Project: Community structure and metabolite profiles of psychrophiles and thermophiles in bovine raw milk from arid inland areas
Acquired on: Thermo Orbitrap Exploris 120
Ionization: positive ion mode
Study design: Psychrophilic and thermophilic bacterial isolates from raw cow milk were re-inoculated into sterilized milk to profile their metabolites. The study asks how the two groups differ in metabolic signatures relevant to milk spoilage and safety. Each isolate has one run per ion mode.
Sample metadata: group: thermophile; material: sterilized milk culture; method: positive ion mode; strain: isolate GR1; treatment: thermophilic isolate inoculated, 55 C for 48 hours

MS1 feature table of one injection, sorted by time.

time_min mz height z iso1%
5.53 368.3142 9.3e4 - -
5.53 112.5200 8.2e4 - -
5.53 665.2681 6.4e4 - -
5.53 362.3275 4.2e4 - -
5.53 193.1227 4.0e4 - -
5.54 156.9910 9.6e4 - -
5.54 228.2691 7.6e4 - -
5.54 651.5071 4.8e4 - -
5.54 329.2331 4.6e4 - -
5.54 351.2159 3.9e4 - -
5.54 113.0169 2.0e5 - -
5.54 455.3534 9.5e4 - -
5.54 374.2718 8.6e4 3 85
5.54 370.2597 5.9e4 - -
5.54 102.0915 5.1e4 - -
5.54 645.4774 3.9e4 - -
5.55 390.3590 1.6e5 - -
5.55 327.1060 1.0e5 - -
5.55 350.2517 4.4e4 - -
5.55 383.1841 4.4e4 - -
5.56 262.2536 7.8e4 - -
5.56 120.0271 4.5e4 - -
5.57 330.2498 5.5e4 - -
5.57 114.0167 4.4e4 - -
5.57 238.1079 6.6e4 - -
5.57 483.1965 6.4e4 - -
5.57 429.1881 4.3e4 - -
5.57 594.1600 4.1e4 - -
5.58 116.9622 1.8e5 - -
5.58 847.2999 8.2e4 - -
5.58 403.2942 6.9e4 - -
5.58 316.3533 6.1e4 - -
5.58 281.2120 5.6e4 - -
5.58 421.2493 1.4e5 - -
5.58 338.3039 1.1e5 - -
5.58 214.2535 1.0e5 - -
5.58 429.2235 8.2e4 2 52
5.58 416.1562 6.9e4 - -
5.58 847.0994 4.1e4 - -
5.58 101.0116 4.0e4 - -
5.59 316.3026 1.9e5 - -
5.59 186.9814 1.3e5 - -
5.59 316.2892 1.2e5 - -
5.59 384.1300 6.5e4 - -
5.59 275.1858 7.6e4 - -
5.59 215.1261 5.4e4 - -
5.59 454.1122 5.1e4 - -
5.59 316.3597 5.0e4 - -
5.59 203.1798 4.5e4 - -
5.59 134.9728 4.0e4 - -
5.60 461.2142 2.5e5 1 21
5.60 288.2543 4.5e4 - -
5.60 359.2414 4.2e4 - -
5.60 219.1749 4.0e4 - -
5.60 407.3480 5.7e4 2 59
5.60 353.1732 4.4e4 - -
5.61 302.2699 3.5e5 1 19
5.61 297.1681 2.1e5 - -
5.61 300.2902 1.9e5 1 20
5.61 473.2158 5.8e4 - -
5.61 112.5199 7.7e4 - -
5.61 312.2906 7.5e4 - -
5.61 310.3113 4.2e4 - -
5.61 251.2010 4.0e4 - -
5.62 708.5129 5.9e4 1 60
5.62 258.2069 5.5e4 - -
5.62 264.1941 1.7e5 - -
5.62 265.1055 1.4e5 - -
5.62 328.2854 9.5e4 - -
5.62 280.1894 6.7e4 - -
5.62 299.1841 4.6e4 - -
5.62 784.5816 4.5e4 - -
5.62 337.2747 4.4e4 - -
5.62 907.5381 3.8e4 - -
5.63 249.2066 9.3e4 - -
5.63 100.5130 9.1e4 - -
5.63 516.8541 8.2e4 - -
5.63 175.9550 5.7e4 - -
5.63 317.2898 4.5e4 - -
5.63 221.9945 4.1e4 - -
5.63 271.1888 3.5e5 1 13
5.63 139.9882 2.1e5 - -
5.63 277.1800 1.1e5 - -
5.63 344.2806 8.3e4 - -
5.63 206.1214 6.6e4 - -
5.63 694.4512 6.0e4 - -
5.63 360.6150 5.5e4 - -
5.63 158.9864 4.9e4 - -
5.63 761.5890 4.6e4 - -
5.63 169.9776 4.4e4 - -
5.64 242.2121 2.4e5 1 16
5.64 343.2103 1.3e5 - -
5.64 847.4994 1.0e5 - -
5.64 360.3293 7.5e4 - -
5.64 331.9170 7.3e4 - -
5.64 455.3349 6.9e4 - -
5.64 300.3264 2.7e5 1 27
5.64 433.3534 2.6e5 1 32
5.64 724.5919 1.9e5 - -
5.64 382.3299 6.6e4 - -
5.64 321.2277 5.1e4 - -
5.64 307.1895 4.8e4 - -
5.64 184.1700 4.7e4 - -
5.64 137.0461 4.1e4 - -
5.65 131.5337 2.4e5 - -
5.65 571.2376 2.1e5 1 34
5.65 286.2744 1.1e5 - -
5.65 162.9678 8.8e4 - -
5.65 167.9989 8.0e4 - -
5.65 558.4221 7.1e4 - -
5.65 311.2228 7.1e4 - -
5.65 271.2274 6.0e4 - -
5.65 425.2157 5.1e4 - -
5.65 393.6198 4.9e4 - -
5.65 315.4319 4.4e4 - -
5.65 204.9673 4.3e4 - -
5.65 119.0138 2.3e5 - -
5.65 228.2689 1.4e5 - -
5.65 140.9861 7.2e4 - -
5.65 267.1963 6.5e4 - -
5.65 397.3321 6.2e4 - -
5.65 209.0134 5.0e4 - -
5.65 566.2816 4.7e4 - -
5.65 114.0551 4.3e4 - -
5.65 156.1206 4.3e4 - -
5.65 746.5689 3.9e4 - -
5.66 333.2056 5.6e4 - -
5.66 102.0915 4.8e4 - -
5.67 308.2958 9.4e4 - -
5.67 453.1687 7.3e4 - -
5.67 687.4988 5.7e4 - -
5.67 519.8221 2.8e5 2 76
5.67 460.2710 2.1e5 - -
5.67 141.9836 1.1e5 - -
5.67 432.2392 8.7e4 - -
5.67 378.9431 7.0e4 - -
5.67 233.0926 5.9e4 - -
5.68 140.9961 5.1e4 - -
5.68 276.1942 9.8e4 - -
5.68 254.2122 7.7e4 - -
5.68 165.9913 6.7e4 - -
5.68 810.6019 4.0e4 - -
5.69 201.1967 9.4e4 - -
5.69 752.5093 6.7e4 - -
5.69 298.2747 5.6e4 - -
5.69 251.2009 4.1e4 - -
5.69 679.2837 3.9e4 - -
5.69 144.9572 1.3e5 - -
5.69 847.6992 1.2e5 - -
5.69 847.2998 8.4e4 - -
5.69 341.1970 4.9e4 - -
5.70 207.0180 1.3e5 - -
5.70 316.2841 1.1e5 - -
5.70 132.5314 1.0e5 - -
5.70 978.7705 8.8e4 - -
5.70 240.1389 6.9e4 - -
5.70 253.1804 6.6e4 - -
5.70 207.1380 5.1e4 - -
5.70 306.2801 4.5e4 - -
5.70 762.6000 4.3e4 - -
5.70 108.0810 4.2e4 - -
5.70 277.2169 2.6e5 1 24
5.70 330.5008 7.0e4 - -
5.70 274.0927 6.0e4 - -
5.70 496.3414 4.9e4 - -
5.70 223.1697 4.7e4 - -
5.70 433.4009 4.7e4 - -
5.70 394.1356 4.5e4 - -
5.70 151.1121 3.9e4 - -
5.71 330.2644 3.1e5 1 22
5.71 184.9860 2.8e5 - -
5.71 112.0210 1.8e5 - -
5.71 317.3003 1.2e5 - -
5.71 343.3329 6.9e4 - -
5.71 114.0168 6.0e4 - -
5.71 135.0807 4.9e4 - -
5.71 275.1628 4.9e4 - -
5.71 231.1243 4.3e4 - -
5.71 275.2012 4.3e4 - -
5.71 545.3285 4.2e4 - -
5.71 213.1489 4.1e4 - -
5.71 395.3693 4.0e4 - -
5.71 179.1435 3.9e4 - -
5.71 185.9839 3.6e5 - -
5.71 412.3068 3.0e5 2 56
5.71 382.3299 2.6e5 1 31
5.71 434.3205 2.0e5 2 51
5.71 365.1734 7.9e4 - -
5.71 597.3774 7.5e4 - -
5.71 979.7739 7.4e4 - -
5.71 298.3110 5.7e4 - -
5.71 117.9598 5.7e4 - -
5.71 619.3591 5.5e4 - -
5.71 634.3191 4.7e4 - -
5.71 208.1339 4.2e4 - -
5.71 456.3341 4.1e4 - -
5.71 309.1693 3.9e4 - -
5.72 335.2201 3.1e5 1 22
5.72 286.3111 2.6e5 1 26
5.72 384.3118 2.4e5 2 60
5.72 315.3100 1.9e5 - -
5.72 361.2362 7.2e4 - -
5.72 589.4078 7.1e4 - -
5.72 263.1630 6.3e4 - -
5.72 255.1597 5.6e4 - -
5.72 358.2958 4.9e4 - -
5.72 150.0270 4.4e4 - -
5.72 242.2849 1.6e5 - -
5.72 767.6159 6.1e4 - -
5.72 129.0661 4.2e4 - -
5.72 526.4327 4.0e4 - -
5.73 518.4054 9.6e4 - -
5.73 330.3377 7.9e4 - -
5.73 184.0019 7.9e4 - -
5.73 299.2016 7.7e4 - -
5.73 395.1839 4.7e4 - -
5.73 445.7231 4.9e4 - -
5.73 423.2366 4.6e4 - -
5.73 203.1799 4.5e4 - -
5.74 177.0551 1.2e5 - -
5.74 235.1331 4.7e4 - -
5.74 280.0975 3.9e4 - -
5.74 317.1367 1.4e5 - -
5.74 223.0971 5.1e4 - -
5.74 104.1072 4.9e4 - -
5.74 380.2783 4.9e4 - -
5.74 251.1817 4.5e4 - -
5.75 177.1278 1.0e5 - -
5.75 330.9298 4.6e4 - -
5.75 265.1048 4.3e4 - -
5.75 297.1680 3.1e5 1 14
5.75 331.0030 2.1e5 - -
5.75 344.3168 2.0e5 1 21
5.75 302.3062 1.3e5 1 20
5.75 263.0821 6.9e4 - -
5.76 311.1861 1.9e5 1 20
5.76 517.9038 1.7e5 - -
5.76 251.0008 1.3e5 - -
5.76 252.9978 9.4e4 - -
5.76 450.2917 5.7e4 - -
5.76 331.3047 4.7e4 - -
5.76 649.5266 4.4e4 - -
5.76 835.6683 4.1e4 - -
5.76 256.3006 1.1e5 - -
5.76 470.2602 8.1e4 - -
5.77 345.9394 3.3e5 - -
5.77 452.1540 2.6e5 1 17
5.77 447.1987 1.8e5 1 26
5.77 467.3224 4.1e4 - -
5.77 330.3012 2.4e5 - -
5.77 219.1385 1.5e5 - -
5.77 475.2300 1.3e5 - -
5.77 484.3494 9.4e4 - -
5.77 489.3043 7.4e4 - -
5.77 238.1571 4.5e4 - -
5.78 427.2125 1.1e5 1 36
5.78 338.2677 9.8e4 - -
5.78 934.5763 6.5e4 1 60
5.79 495.3010 8.1e4 - -
5.79 298.2748 5.3e4 - -
5.79 912.5932 4.9e4 - -
5.79 399.8505 4.7e4 - -
5.79 425.2157 4.3e4 - -
5.79 296.2954 1.2e5 - -
5.79 346.2739 1.2e5 - -
5.79 167.1071 9.3e4 - -
5.79 114.0552 3.8e4 - -
5.80 407.3030 1.4e5 - -
5.80 208.0159 8.9e4 - -
5.80 917.5806 4.2e4 - -
5.80 796.5715 3.7e5 1 43
5.80 751.5126 3.0e5 1 49
5.80 374.3640 2.2e5 1 19
5.80 414.2163 2.0e5 - -
5.80 237.6060 1.6e5 - -
5.80 236.1070 1.4e5 - -
5.80 476.3247 1.4e5 - -
5.80 279.2852 1.0e5 - -
5.80 437.3128 8.7e4 - -
5.80 908.5400 5.7e4 - -
5.80 343.2863 5.3e4 - -
5.80 746.5688 4.8e4 - -
5.80 201.9727 4.4e4 - -
5.80 847.9026 4.4e4 - -
5.80 528.4125 4.1e4 - -
5.80 255.2325 4.0e4 - -
5.81 563.1861 3.4e5 1 29
5.81 387.1942 2.5e5 1 18
5.81 358.3326 2.1e5 1 28
5.81 300.3269 1.8e5 1 20
5.81 409.1766 1.4e5 - -
5.81 181.0864 1.1e5 - -
5.81 466.2306 8.3e4 - -
5.81 237.1855 7.2e4 - -
5.81 499.3408 5.3e4 - -
5.81 443.3898 4.8e4 - -
5.81 336.2528 4.2e4 - -
5.81 586.2621 7.3e4 - -
5.81 449.3495 7.0e4 - -
5.81 370.1561 6.7e4 - -
5.81 357.2035 5.8e4 - -
5.81 291.1953 5.6e4 - -
5.81 954.5462 5.4e4 - -
5.81 151.1120 4.7e4 - -
5.81 704.5804 4.6e4 - -
5.81 687.2035 4.5e4 - -
5.81 424.3272 4.2e4 - -
5.81 558.2309 1.4e5 - -
5.81 354.2647 1.3e5 - -
5.81 277.1784 1.3e5 - -
5.81 305.2102 5.1e4 - -
5.81 380.2572 3.9e4 - -
5.82 302.1217 3.0e5 1 20
5.82 347.1712 1.6e5 - -
5.82 330.2648 1.3e5 - -
5.82 407.3326 6.8e4 - -
5.82 559.5187 5.8e4 - -
5.82 707.4128 5.0e4 - -
5.82 102.0915 5.0e4 - -
5.82 279.7868 4.8e4 - -
5.82 259.1545 7.7e4 - -
5.82 369.1550 7.3e4 - -
5.82 255.1962 7.3e4 - -
5.82 524.3721 4.9e4 - -
5.82 529.3326 4.8e4 - -
5.82 219.1749 4.7e4 - -
5.83 657.2743 1.4e5 1 33
5.83 473.3192 1.3e5 - -
5.83 504.3243 3.9e4 - -
5.83 261.1816 6.0e4 - -
5.84 808.5837 4.7e4 - -
5.84 687.4429 4.6e4 - -
5.84 209.1541 2.0e5 - -
5.84 242.2849 1.4e5 - -
5.84 758.2236 5.0e4 - -
5.84 901.3694 4.5e4 - -
5.84 305.1587 4.1e4 - -
5.84 652.3187 4.1e4 - -
5.85 135.0802 1.3e5 - -
5.85 812.4459 4.5e4 - -
5.85 302.2697 4.4e4 - -
5.85 473.2657 1.8e5 - -
5.85 430.3536 1.1e5 - -
5.85 112.5198 6.7e4 - -
5.85 532.2929 6.4e4 - -
5.85 474.3226 5.3e4 - -
5.85 431.3545 5.3e4 - -
5.85 555.2771 4.9e4 - -
5.86 446.2548 1.5e5 - -
5.86 398.3276 1.1e5 2 37
5.86 488.3017 8.5e4 - -
5.86 257.0823 7.6e4 - -
5.86 483.2503 7.0e4 - -
5.86 457.4010 5.9e4 - -
5.86 337.2747 5.7e4 - -
5.86 145.9859 5.0e4 - -
5.86 158.9864 4.1e4 - -
5.86 749.4243 4.0e4 - -
5.86 720.5483 3.8e4 - -
5.86 397.2018 2.8e5 - -
5.86 295.1182 2.5e5 - -
5.86 867.3731 2.5e5 1 51
5.86 458.2548 2.3e5 1 22
5.86 119.0835 2.1e5 - -
5.86 269.2117 1.7e5 - -
5.86 255.5828 1.2e5 - -
5.86 672.4283 1.1e5 1 39
5.86 165.0761 1.0e5 - -
5.86 476.2654 9.7e4 - -
5.86 299.1496 9.1e4 - -
5.86 298.3113 8.8e4 - -
5.86 235.0695 8.5e4 - -
5.86 236.5688 8.4e4 - -
5.86 594.1597 5.1e4 - -
5.86 820.5353 5.1e4 - -
5.86 486.2867 4.7e4 - -
5.86 901.5495 4.4e4 - -
5.86 502.2805 4.4e4 - -
5.86 197.1177 3.8e4 - -
5.87 306.2435 1.5e5 - -
5.87 515.2764 1.5e5 - -
5.87 450.2913 1.5e5 - -
5.87 300.3269 1.4e5 - -
5.87 112.5197 8.7e4 - -
5.87 256.5831 8.1e4 - -
5.87 337.2364 8.1e4 - -
5.87 372.3482 7.4e4 - -
5.87 310.3114 5.7e4 - -
5.87 367.2466 5.6e4 - -
5.87 383.6159 5.2e4 - -
5.87 195.1384 5.0e4 - -
5.87 249.1490 4.7e4 - -
5.87 181.1227 4.7e4 - -
5.87 209.0135 4.0e4 - -
5.87 302.3062 3.9e4 - -
5.87 346.2362 2.0e5 1 26
5.87 251.2012 1.1e5 - -
5.87 554.2740 1.0e5 - -
5.87 340.2503 6.4e4 - -
5.87 474.2669 6.0e4 - -
